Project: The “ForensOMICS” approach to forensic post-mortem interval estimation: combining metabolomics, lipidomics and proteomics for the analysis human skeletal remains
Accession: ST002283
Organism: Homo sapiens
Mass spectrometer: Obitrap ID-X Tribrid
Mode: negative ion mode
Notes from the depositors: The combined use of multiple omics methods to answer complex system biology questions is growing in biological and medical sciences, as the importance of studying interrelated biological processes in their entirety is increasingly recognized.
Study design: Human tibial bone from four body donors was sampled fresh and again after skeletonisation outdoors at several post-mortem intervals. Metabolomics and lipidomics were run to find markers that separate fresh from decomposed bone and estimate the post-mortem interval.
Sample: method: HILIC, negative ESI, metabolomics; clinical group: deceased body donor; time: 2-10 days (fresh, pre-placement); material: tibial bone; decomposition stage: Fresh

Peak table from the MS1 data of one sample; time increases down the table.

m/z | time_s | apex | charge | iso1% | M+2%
400.146 | 173 | 4.4e4 | - | - | -
905.593 | 173 | 4.3e4 | 1 | 60 | -
547.178 | 173 | 4.0e4 | - | - | -
477.156 | 173 | 3.8e4 | - | - | -
705.456 | 173 | 3.8e4 | - | - | -
372.274 | 173 | 3.8e4 | - | - | -
396.257 | 173 | 3.8e4 | - | - | -
585.484 | 173 | 3.7e4 | - | - | -
649.370 | 173 | 3.7e4 | - | - | -
713.473 | 173 | 3.6e4 | - | - | -
695.507 | 173 | 3.5e4 | - | - | -
475.325 | 173 | 3.5e4 | - | - | -
747.527 | 173 | 3.4e4 | - | - | -
359.261 | 173 | 3.3e4 | - | - | -
689.436 | 173 | 3.3e4 | - | - | -
687.427 | 173 | 3.3e4 | - | - | -
1054.704 | 173 | 3.2e4 | - | - | -
601.334 | 173 | 3.2e4 | - | - | -
721.448 | 173 | 3.1e4 | - | - | -
725.517 | 173 | 3.0e4 | - | - | -
691.534 | 173 | 1.5e5 | 1 | 45 | 20
835.591 | 173 | 1.4e5 | 1 | 53 | -
405.302 | 173 | 1.2e5 | - | - | -
923.502 | 173 | 1.1e5 | 1 | 47 | -
527.288 | 173 | 1.0e5 | 1 | 37 | -
590.279 | 173 | 9.3e4 | 1 | 37 | -
699.463 | 173 | 9.2e4 | 1 | 71 | -
683.470 | 173 | 8.8e4 | 1 | 46 | -
717.468 | 173 | 8.5e4 | 1 | 66 | 49
713.514 | 173 | 8.3e4 | - | - | -
449.159 | 173 | 8.1e4 | - | - | -
506.323 | 173 | 7.9e4 | 1 | 32 | -
422.111 | 173 | 6.8e4 | - | - | -
580.384 | 173 | 6.7e4 | 1 | 33 | -
439.352 | 173 | 6.5e4 | - | - | -
494.150 | 173 | 6.5e4 | - | - | -
675.460 | 173 | 6.2e4 | - | - | -
642.376 | 173 | 5.8e4 | 1 | 57 | -
361.269 | 173 | 5.7e4 | - | - | -
383.351 | 173 | 5.7e4 | - | - | -
377.242 | 173 | 5.5e4 | - | - | -
586.356 | 173 | 5.5e4 | - | - | -
561.301 | 173 | 5.5e4 | - | - | -
520.848 | 173 | 5.3e4 | - | - | -
697.446 | 173 | 5.3e4 | - | - | -
723.465 | 173 | 5.0e4 | - | - | -
583.213 | 173 | 5.0e4 | 1 | 48 | -
452.311 | 173 | 4.9e4 | 1 | 48 | -
628.411 | 173 | 4.8e4 | - | - | -
463.325 | 173 | 4.7e4 | - | - | -
865.600 | 173 | 4.6e4 | - | - | -
377.299 | 173 | 4.4e4 | - | - | -
739.533 | 173 | 4.3e4 | - | - | -
780.563 | 173 | 4.2e4 | - | - | -
644.400 | 173 | 4.2e4 | - | - | -
894.645 | 173 | 4.1e4 | 1 | 81 | -
615.350 | 173 | 3.9e4 | - | - | -
847.590 | 173 | 3.9e4 | - | - | -
615.166 | 173 | 3.8e4 | - | - | -
673.446 | 173 | 3.7e4 | - | - | -
743.492 | 173 | 3.6e4 | - | - | -
534.282 | 173 | 3.4e4 | - | - | -
602.393 | 173 | 3.3e4 | - | - | -
541.371 | 173 | 3.3e4 | - | - | -
449.272 | 173 | 3.2e4 | - | - | -
619.382 | 173 | 3.1e4 | - | - | -
477.341 | 173 | 3.1e4 | - | - | -
641.515 | 173 | 3.0e4 | - | - | -
702.479 | 174 | 1.4e5 | 1 | 51 | -
716.456 | 174 | 6.9e4 | - | - | -
572.341 | 174 | 6.1e4 | 1 | 26 | -
715.453 | 174 | 3.7e4 | - | - | -
1035.692 | 174 | 3.5e4 | - | - | -
586.325 | 174 | 3.1e4 | - | - | -
1052.690 | 174 | 3.0e4 | - | - | -
537.199 | 174 | 3.0e4 | - | - | -
730.436 | 174 | 1.5e5 | - | - | -
701.477 | 174 | 1.4e5 | - | - | -
744.489 | 174 | 1.1e5 | 1 | 47 | -
772.483 | 174 | 9.2e4 | 1 | 71 | -
537.320 | 174 | 8.7e4 | 1 | 32 | -
724.464 | 174 | 5.8e4 | - | - | -
880.585 | 174 | 4.2e4 | 1 | 84 | -
722.448 | 174 | 3.7e4 | - | - | -
751.141 | 174 | 3.5e4 | - | - | -
618.383 | 174 | 3.4e4 | - | - | -
629.365 | 174 | 3.4e4 | - | - | -
683.153 | 174 | 3.3e4 | - | - | -
601.374 | 174 | 2.9e4 | - | - | -
360.266 | 175 | 1.1e5 | - | - | -
641.374 | 175 | 1.1e5 | - | - | -
496.339 | 175 | 9.5e4 | - | - | -
726.480 | 175 | 7.6e4 | - | - | -
742.473 | 175 | 6.2e4 | - | - | -
362.263 | 175 | 4.8e4 | - | - | -
605.403 | 175 | 4.7e4 | 1 | 59 | -
585.398 | 175 | 4.6e4 | - | - | -
676.390 | 175 | 4.1e4 | - | - | -
431.190 | 175 | 4.1e4 | - | - | -
747.464 | 175 | 4.0e4 | - | - | -
366.086 | 175 | 3.8e4 | - | - | -
387.285 | 175 | 3.8e4 | - | - | -
477.357 | 175 | 3.7e4 | - | - | -
740.458 | 175 | 3.3e4 | - | - | -
799.464 | 175 | 3.2e4 | 1 | 79 | -
417.285 | 175 | 3.2e4 | - | - | -
509.328 | 175 | 9.5e4 | - | - | -
825.479 | 177 | 1.1e5 | 1 | 49 | -
387.201 | 177 | 4.2e4 | - | - | -
681.486 | 177 | 3.8e4 | - | - | -
841.473 | 177 | 3.5e4 | 1 | 58 | -
522.354 | 177 | 3.0e4 | - | - | -
403.263 | 178 | 2.9e4 | - | - | -
552.365 | 179 | 1.4e5 | - | - | -
387.095 | 179 | 1.0e5 | 1 | 22 | 16
772.374 | 179 | 9.4e4 | 1 | 66 | -
577.445 | 179 | 3.9e4 | - | - | -
681.153 | 179 | 3.4e4 | 1 | 60 | -
625.150 | 179 | 3.1e4 | - | - | -
553.368 | 181 | 4.6e4 | - | - | -
731.329 | 181 | 4.2e4 | - | - | -
469.911 | 181 | 3.2e4 | - | - | -
823.462 | 181 | 3.1e4 | - | - | -
821.448 | 181 | 3.0e4 | - | - | -
658.288 | 181 | 3.0e4 | - | - | -
467.336 | 182 | 3.6e4 | 1 | 40 | -
527.393 | 183 | 1.2e5 | 1 | 36 | -
582.375 | 183 | 5.6e4 | 1 | 45 | -
375.273 | 184 | 3.5e4 | - | - | -
668.274 | 184 | 3.3e4 | - | - | -
532.300 | 185 | 1.0e5 | 1 | 23 | -
791.564 | 185 | 5.2e4 | - | - | -
622.367 | 185 | 4.2e4 | - | - | -
834.546 | 185 | 3.4e4 | 1 | 60 | -
929.574 | 185 | 3.3e4 | 1 | 62 | -
635.408 | 185 | 4.2e4 | - | - | -
600.287 | 186 | 5.0e4 | - | - | -
391.260 | 186 | 5.4e4 | 1 | 23 | 34
495.366 | 186 | 3.6e4 | - | - | -
535.383 | 186 | 3.3e4 | - | - | -
401.289 | 187 | 7.1e4 | 1 | 23 | -
805.173 | 187 | 5.5e4 | 1 | 62 | 45
655.419 | 187 | 5.1e4 | 1 | 37 | -
967.566 | 187 | 3.3e4 | - | - | -
874.609 | 187 | 3.1e4 | - | - | -
580.396 | 188 | 3.1e4 | 1 | 34 | -
977.595 | 188 | 3.7e4 | 1 | 72 | -
681.492 | 188 | 3.0e4 | - | - | -
493.334 | 189 | 6.7e4 | 1 | 40 | -
628.416 | 189 | 3.8e4 | 1 | 38 | -
730.327 | 189 | 6.5e4 | - | - | -
369.299 | 189 | 6.0e4 | 1 | 23 | -
669.492 | 190 | 4.0e4 | 1 | 63 | -
560.346 | 190 | 4.0e4 | - | - | -
817.580 | 190 | 3.8e4 | 1 | 82 | -
873.605 | 190 | 3.4e4 | - | - | -
684.338 | 190 | 3.4e4 | 1 | 57 | -
697.408 | 190 | 3.1e4 | 1 | 44 | -
650.865 | 191 | 4.7e4 | - | - | -
385.294 | 191 | 4.3e4 | - | - | -
488.321 | 191 | 2.9e4 | - | - | -
466.328 | 191 | 8.5e4 | 1 | 32 | -
537.320 | 192 | 7.2e4 | 1 | 40 | -
401.923 | 192 | 3.0e4 | - | - | -
554.310 | 193 | 3.0e4 | 1 | 54 | -
726.384 | 194 | 5.4e4 | - | - | -
857.610 | 194 | 3.2e4 | 1 | 60 | -
651.297 | 194 | 2.9e4 | - | - | -
559.344 | 195 | 1.2e5 | - | - | -
445.258 | 195 | 9.0e4 | - | - | -
521.325 | 195 | 6.7e4 | - | - | -
412.121 | 195 | 6.5e4 | - | - | -
530.368 | 195 | 6.5e4 | - | - | -
517.298 | 195 | 4.9e4 | - | - | -
521.383 | 195 | 8.4e4 | 1 | 38 | -
442.352 | 195 | 3.2e4 | - | - | -
513.333 | 196 | 9.2e4 | - | - | -
635.302 | 196 | 4.1e4 | 1 | 58 | -
593.476 | 197 | 3.4e4 | - | - | -
656.823 | 197 | 3.3e4 | - | - | -
477.357 | 197 | 5.0e4 | - | - | -
678.434 | 198 | 4.2e4 | - | - | -
724.809 | 198 | 2.9e4 | - | - | -
637.339 | 199 | 5.0e4 | 1 | 46 | -
827.495 | 200 | 1.4e5 | 1 | 59 | 15
677.431 | 200 | 8.9e4 | - | - | -
801.479 | 200 | 8.6e4 | 1 | 56 | -
514.336 | 200 | 3.1e4 | - | - | -
660.398 | 200 | 8.5e4 | - | - | -
540.352 | 200 | 7.7e4 | 1 | 23 | -
731.438 | 200 | 7.6e4 | - | - | -
373.043 | 200 | 5.5e4 | - | - | -
469.127 | 200 | 4.9e4 | - | - | -
843.488 | 200 | 4.1e4 | - | - | -
686.428 | 200 | 4.0e4 | - | - | -
689.392 | 200 | 3.8e4 | - | - | -
644.380 | 200 | 3.4e4 | - | - | -
850.609 | 200 | 3.0e4 | - | - | -
596.391 | 201 | 6.9e4 | 1 | 39 | -
730.572 | 201 | 4.0e4 | - | - | -
797.501 | 201 | 3.2e4 | - | - | -
648.368 | 202 | 8.9e4 | 1 | 60 | -
693.466 | 202 | 3.3e4 | - | - | -
549.195 | 202 | 3.3e4 | - | - | -
730.436 | 202 | 1.4e5 | - | - | -
511.174 | 202 | 1.2e5 | 1 | 42 | -
458.877 | 202 | 1.0e5 | - | - | -
772.483 | 202 | 1.0e5 | 1 | 47 | 33
439.282 | 202 | 9.4e4 | 1 | 39 | 45
675.387 | 202 | 9.0e4 | 1 | 56 | -
494.358 | 202 | 8.7e4 | - | - | -
439.352 | 202 | 7.2e4 | 1 | 30 | -
710.485 | 202 | 6.2e4 | - | - | -
724.462 | 202 | 5.3e4 | - | - | -
422.111 | 202 | 4.9e4 | - | - | -
452.860 | 202 | 4.8e4 | - | - | -
740.602 | 202 | 4.8e4 | - | - | -
494.150 | 202 | 4.7e4 | - | - | -
617.181 | 202 | 4.7e4 | - | - | -
717.467 | 202 | 4.6e4 | - | - | -
716.456 | 202 | 4.5e4 | - | - | -
404.289 | 202 | 4.5e4 | - | - | -
715.453 | 202 | 4.4e4 | - | - | -
683.466 | 202 | 4.3e4 | - | - | -
732.438 | 202 | 4.1e4 | - | - | -
1037.705 | 202 | 4.0e4 | - | - | -
625.259 | 202 | 4.0e4 | - | - | -
685.169 | 202 | 3.9e4 | - | - | -
586.357 | 202 | 3.3e4 | - | - | -
1053.699 | 202 | 3.3e4 | - | - | -
691.477 | 202 | 3.2e4 | - | - | -
937.526 | 202 | 3.1e4 | - | - | -
1021.714 | 202 | 3.1e4 | - | - | -
755.490 | 202 | 3.1e4 | - | - | -
682.455 | 202 | 3.0e4 | - | - | -
435.346 | 202 | 2.9e4 | - | - | -
711.502 | 203 | 1.5e5 | - | - | -
691.534 | 203 | 1.4e5 | 1 | 48 | 20
763.642 | 203 | 1.4e5 | 1 | 58 | -
719.482 | 203 | 1.2e5 | 1 | 70 | 52
701.477 | 203 | 1.1e5 | - | - | -
746.503 | 203 | 1.0e5 | 1 | 52 | -
592.295 | 203 | 1.0e5 | 1 | 31 | -
468.313 | 203 | 9.4e4 | 1 | 32 | -
729.622 | 203 | 9.0e4 | 1 | 62 | 31
431.191 | 203 | 8.6e4 | 1 | 43 | -
438.287 | 203 | 8.2e4 | - | - | -
402.161 | 203 | 7.8e4 | 1 | 20 | 29
709.486 | 203 | 7.8e4 | - | - | -
526.865 | 203 | 7.8e4 | - | - | -
397.087 | 203 | 7.8e4 | - | - | -
839.621 | 203 | 7.7e4 | - | - | -
433.294 | 203 | 7.5e4 | - | - | -
726.479 | 203 | 7.1e4 | - | - | -
633.340 | 203 | 7.0e4 | 1 | 50 | -
683.420 | 203 | 6.9e4 | - | - | -
606.322 | 203 | 6.7e4 | 1 | 46 | 45
763.573 | 203 | 6.6e4 | 1 | 54 | -
411.268 | 203 | 6.4e4 | - | - | -
561.300 | 203 | 6.2e4 | - | - | -
451.175 | 203 | 6.1e4 | - | - | -
536.197 | 203 | 6.0e4 | - | - | -
527.287 | 203 | 5.9e4 | 1 | 38 | -
699.460 | 203 | 5.9e4 | 1 | 72 | -
594.852 | 203 | 5.8e4 | - | - | -
805.620 | 203 | 5.4e4 | - | - | -
675.457 | 203 | 5.3e4 | - | - | -
987.615 | 203 | 5.2e4 | 1 | 51 | -
642.376 | 203 | 5.1e4 | 1 | 63 | -
531.344 | 203 | 4.6e4 | 1 | 33 | -
583.213 | 203 | 4.5e4 | 1 | 44 | -
693.493 | 203 | 4.3e4 | - | - | -
619.386 | 203 | 4.3e4 | 1 | 46 | -
753.156 | 203 | 3.8e4 | - | - | -
534.282 | 203 | 3.8e4 | - | - | -
697.443 | 203 | 3.8e4 | 1 | 72 | -
661.399 | 203 | 3.6e4 | - | - | -
691.447 | 203 | 3.4e4 | - | - | -
601.376 | 203 | 3.4e4 | - | - | -
681.454 | 203 | 3.3e4 | - | - | -
743.477 | 203 | 3.3e4 | - | - | -
939.525 | 203 | 3.2e4 | - | - | -
733.486 | 203 | 3.0e4 | - | - | -
881.592 | 203 | 3.0e4 | 1 | 64 | -
660.521 | 203 | 3.0e4 | - | - | -
612.390 | 203 | 3.0e4 | - | - | -
641.104 | 203 | 1.5e5 | 1 | 60 | 47
559.302 | 203 | 4.3e4 | 1 | 50 | -
685.486 | 204 | 1.1e5 | 1 | 46 | -
390.890 | 204 | 1.1e5 | - | - | -
725.480 | 204 | 7.0e4 | - | - | -
1036.694 | 204 | 3.5e4 | - | - | -
375.256 | 204 | 3.4e4 | - | - | -
433.343 | 204 | 3.3e4 | - | - | -
586.324 | 204 | 3.2e4 | - | - | -
728.495 | 204 | 1.1e5 | - | - | -
702.478 | 204 | 1.0e5 | - | - | -
707.470 | 204 | 6.4e4 | - | - | -
688.389 | 204 | 6.3e4 | - | - | -
718.472 | 204 | 5.7e4 | - | - | -
706.493 | 204 | 5.6e4 | - | - | -
384.873 | 204 | 4.7e4 | - | - | -
650.366 | 204 | 3.7e4 | 1 | 42 | -
752.493 | 204 | 3.5e4 | - | - | -
390.901 | 204 | 3.1e4 | - | - | -
509.383 | 205 | 1.4e5 | 1 | 42 | -
380.270 | 205 | 9.4e4 | - | - | -
499.354 | 205 | 7.7e4 | 1 | 35 | 28
712.505 | 205 | 7.7e4 | - | - | -
415.232 | 205 | 6.2e4 | - | - | -
742.472 | 205 | 6.1e4 | - | - | -
684.423 | 205 | 4.0e4 | - | - | -
532.822 | 205 | 3.1e4 | - | - | -
564.388 | 206 | 1.4e5 | 1 | 32 | -
362.281 | 206 | 1.2e5 | 1 | 29 | 29
495.367 | 206 | 8.7e4 | 1 | 38 | -
744.487 | 206 | 6.4e4 | 1 | 42 | -
517.388 | 206 | 5.9e4 | 1 | 40 | -
849.606 | 206 | 5.8e4 | - | - | -
409.203 | 206 | 4.7e4 | - | - | -
613.429 | 206 | 4.3e4 | - | - | -
840.625 | 206 | 3.7e4 | - | - | -
389.300 | 206 | 3.5e4 | - | - | -
1123.668 | 206 | 3.5e4 | 1 | 66 | -
593.364 | 207 | 1.2e5 | 1 | 29 | -
727.496 | 207 | 9.6e4 | - | - | -
781.506 | 207 | 6.4e4 | 1 | 58 | -
588.895 | 207 | 1.1e5 | - | - | -
681.492 | 207 | 1.0e5 | 1 | 39 | -
541.336 | 207 | 9.1e4 | 1 | 34 | -
558.326 | 207 | 3.4e4 | - | - | -
825.479 | 208 | 5.8e4 | 1 | 61 | -
841.472 | 208 | 3.7e4 | 1 | 59 | -
799.464 | 208 | 3.3e4 | - | - | -
845.609 | 208 | 3.7e4 | 1 | 59 | -
805.579 | 208 | 3.3e4 | - | - | -
655.313 | 209 | 4.0e4 | 1 | 43 | -
875.621 | 210 | 4.2e4 | 1 | 69 | -
403.262 | 210 | 1.0e5 | 1 | 29 | -
831.596 | 210 | 3.8e4 | - | - | -
768.186 | 211 | 3.2e4 | 1 | 59 | 61
844.152 | 211 | 3.0e4 | 1 | 59 | -
797.162 | 212 | 7.6e4 | 1 | 49 | -
833.611 | 212 | 6.7e4 | 1 | 63 | -
524.370 | 212 | 5.5e4 | - | - | -
466.243 | 214 | 7.1e4 | 1 | 41 | -
655.351 | 214 | 5.3e4 | 1 | 56 | -
531.344 | 214 | 4.8e4 | - | - | -
624.865 | 214 | 3.0e4 | - | - | -
451.341 | 214 | 3.0e4 | - | - | -
558.362 | 214 | 5.0e4 | 1 | 39 | -
463.377 | 214 | 3.8e4 | 1 | 31 | -
471.258 | 214 | 3.3e4 | - | - | -
764.463 | 214 | 3.0e4 | - | - | -
495.219 | 215 | 1.3e5 | 1 | 38 | -
791.564 | 215 | 8.4e4 | - | - | -
541.372 | 215 | 8.2e4 | - | - | -
444.222 | 215 | 7.5e4 | - | - | -
763.461 | 215 | 3.8e4 | - | - | -
639.445 | 215 | 3.1e4 | - | - | -
859.626 | 216 | 6.7e4 | 1 | 39 | -
469.911 | 216 | 3.2e4 | - | - | -
792.568 | 217 | 5.4e4 | - | - | -
445.220 | 217 | 3.5e4 | - | - | -
596.487 | 217 | 3.2e4 | 1 | 38 | -
793.579 | 218 | 9.0e4 | 1 | 54 | -
775.569 | 218 | 5.3e4 | 1 | 40 | -
817.580 | 219 | 1.1e5 | 1 | 45 | -
747.538 | 219 | 3.4e4 | - | - | -
615.445 | 220 | 4.6e4 | - | - | -
554.394 | 220 | 3.9e4 | 1 | 43 | -
915.593 | 221 | 1.3e5 | 1 | 62 | 22
819.595 | 221 | 1.0e5 | - | - | -
1075.577 | 221 | 4.4e4 | 1 | 82 | 33
978.590 | 222 | 1.4e5 | 1 | 67 | 21
667.476 | 222 | 6.0e4 | 1 | 37 | -
835.623 | 223 | 3.9e4 | - | - | -
821.610 | 223 | 5.2e4 | 1 | 74 | -
820.599 | 224 | 5.7e4 | - | - | -
879.653 | 224 | 3.1e4 | 1 | 73 | -
383.144 | 225 | 2.9e4 | - | - | -
361.124 | 227 | 4.3e4 | 1 | 20 | -
683.311 | 227 | 3.6e4 | - | - | -
625.150 | 227 | 3.1e4 | - | - | -
608.427 | 227 | 3.1e4 | - | - | -
999.729 | 227 | 3.1e4 | 1 | 69 | -
693.491 | 228 | 1.2e5 | - | - | -
801.585 | 228 | 4.6e4 | - | - | -
710.484 | 229 | 4.6e4 | - | - | -
851.621 | 229 | 3.5e4 | - | - | -
807.467 | 229 | 3.4e4 | 1 | 65 | -
491.248 | 229 | 4.1e4 | 1 | 37 | -
451.341 | 230 | 1.2e5 | 1 | 26 | -
505.330 | 230 | 1.0e5 | 1 | 37 | -
773.376 | 230 | 8.7e4 | - | - | -
694.495 | 230 | 5.4e4 | - | - | -
1041.739 | 230 | 3.3e4 | 1 | 65 | -
732.328 | 230 | 3.3e4 | - | - | -
423.325 | 230 | 3.7e4 | - | - | -
459.325 | 230 | 3.2e4 | - | - | -
